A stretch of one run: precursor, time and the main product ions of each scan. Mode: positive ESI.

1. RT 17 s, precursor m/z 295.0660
86.097 <3%> | 104.107 <18%> | 142.948 <5%> |
159.028 <100%> | 160.032 <6%> | 164.930 <8%> |
169.094 <3%> | 169.986 <50%> | 196.878 <5%> |
236.992 <5%>

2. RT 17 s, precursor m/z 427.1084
104.107 <4%> | 132.077 <3%> | 158.922 <4%> |
159.028 <100%> | 160.032 <5%> | 164.930 <11%> |
169.986 <17%> | 180.904 <21%> | 185.960 <30%> |
187.957 <3%> | 196.878 <3%> | 280.092 <4%> |
291.070 <56%> | 292.073 <7%> | 298.052 <4%> |
302.028 <4%> | 305.918 <4%> | 327.901 <8%>

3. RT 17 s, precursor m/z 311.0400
62.982 <6%> | 84.081 <5%> | 159.028 <4%> |
164.930 <100%> | 169.986 <6%> | 170.063 <3%> |
175.002 <21%> | 176.040 <3%> | 176.999 <6%> |
178.945 <5%> | 180.904 <14%> | 181.010 <11%> |
185.960 <42%> | 188.074 <3%> | 191.040 <19%> |
196.878 <5%> | 226.014 <6%> | 274.035 <7%> |
309.042 <13%> | 309.131 <16%>

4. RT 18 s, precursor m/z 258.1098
60.081 <7%> | 70.066 <3%> | 84.081 <6%> |
86.097 <29%> | 104.107 <100%> | 105.111 <6%> |
112.112 <7%> | 112.896 <7%> | 123.055 <8%> |
125.000 <22%> | 126.066 <9%> | 129.138 <4%> |
132.102 <10%> | 137.046 <7%> | 184.073 <9%> |
196.878 <4%> | 198.876 <3%> | 199.991 <3%> |
201.934 <6%> | 240.053 <5%> | 258.110 <26%>

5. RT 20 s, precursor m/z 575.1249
104.107 <6%> | 142.948 <5%> | 159.028 <5%> |
164.930 <29%> | 169.986 <29%> | 175.002 <11%> |
180.904 <25%> | 185.960 <31%> | 186.912 <10%> |
187.957 <6%> | 196.878 <14%> | 201.934 <14%> |
202.886 <5%> | 211.996 <4%> | 288.860 <7%> |
304.834 <6%> | 305.000 <4%> | 305.919 <9%> |
307.043 <100%> | 308.046 <11%> | 451.998 <5%> |
476.896 <4%>

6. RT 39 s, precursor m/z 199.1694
55.055 <69%> | 55.935 <57%> | 57.071 <49%> |
67.055 <74%> | 69.070 <76%> | 74.097 <47%> |
79.055 <53%> | 81.070 <83%> | 84.045 <45%> |
86.097 <59%> | 93.070 <43%> | 95.086 <75%> |
100.076 <81%> | 100.112 <61%> | 126.022 <44%> |
128.951 <93%> | 156.974 <42%> | 158.961 <64%> |
174.985 <76%> | 176.975 <100%> | 179.991 <45%> |
181.979 <79%>

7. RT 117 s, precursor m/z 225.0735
55.055 <58%> | 56.966 <45%> | 67.055 <95%> |
69.071 <63%> | 70.066 <48%> | 79.055 <62%> |
81.070 <100%> | 84.081 <47%> | 91.055 <71%> |
93.070 <84%> | 95.049 <56%> | 95.086 <92%> |
105.070 <43%> | 136.931 <56%> | 137.964 <40%> |
154.941 <61%> | 155.975 <97%> | 177.957 <43%> |
181.980 <47%> | 200.972 <75%> | 205.959 <65%> |
225.073 <59%>

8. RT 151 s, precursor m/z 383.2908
57.034 <3%> | 67.055 <4%> | 69.070 <8%> |
79.055 <4%> | 81.070 <5%> | 85.029 <4%> |
91.055 <3%> | 95.086 <4%> | 134.046 <7%> |
154.123 <4%> | 165.023 <4%> | 182.049 <100%> |
182.154 <3%> | 183.053 <7%> | 184.045 <4%> |
194.049 <23%> | 196.169 <8%> | 250.112 <56%> |
251.115 <8%>

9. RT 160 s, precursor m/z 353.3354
85.029 <100%> | 86.032 <4%> | 285.206 <4%> |
353.335 <47%>

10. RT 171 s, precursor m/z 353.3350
85.029 <100%> | 86.032 <4%> | 285.205 <4%> |
353.335 <47%>

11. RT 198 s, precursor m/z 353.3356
85.029 <100%> | 86.032 <4%> | 121.029 <3%> |
274.092 <6%> | 285.206 <4%> | 353.335 <45%>

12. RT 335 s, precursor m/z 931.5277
67.055 <3%> | 81.070 <3%> | 86.097 <5%> |
124.938 <8%> | 125.000 <3%> | 142.948 <3%> |
184.073 <13%> | 268.979 <6%> | 283.018 <5%> |
286.990 <100%> | 287.993 <5%> | 305.001 <3%> |
465.234 <3%> | 485.204 <4%> | 931.528 <25%>

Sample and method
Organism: Mus musculus
Acquired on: Q Exactive
Preparation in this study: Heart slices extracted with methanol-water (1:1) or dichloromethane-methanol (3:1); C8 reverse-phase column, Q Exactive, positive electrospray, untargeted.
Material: heart slices
Extract: methanol-water (1:1)
Treatment: vehicle
Latitude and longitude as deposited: 35.19 N, 97.44 W
Method: C8 column, positive mode, Q Exactive
Dataset: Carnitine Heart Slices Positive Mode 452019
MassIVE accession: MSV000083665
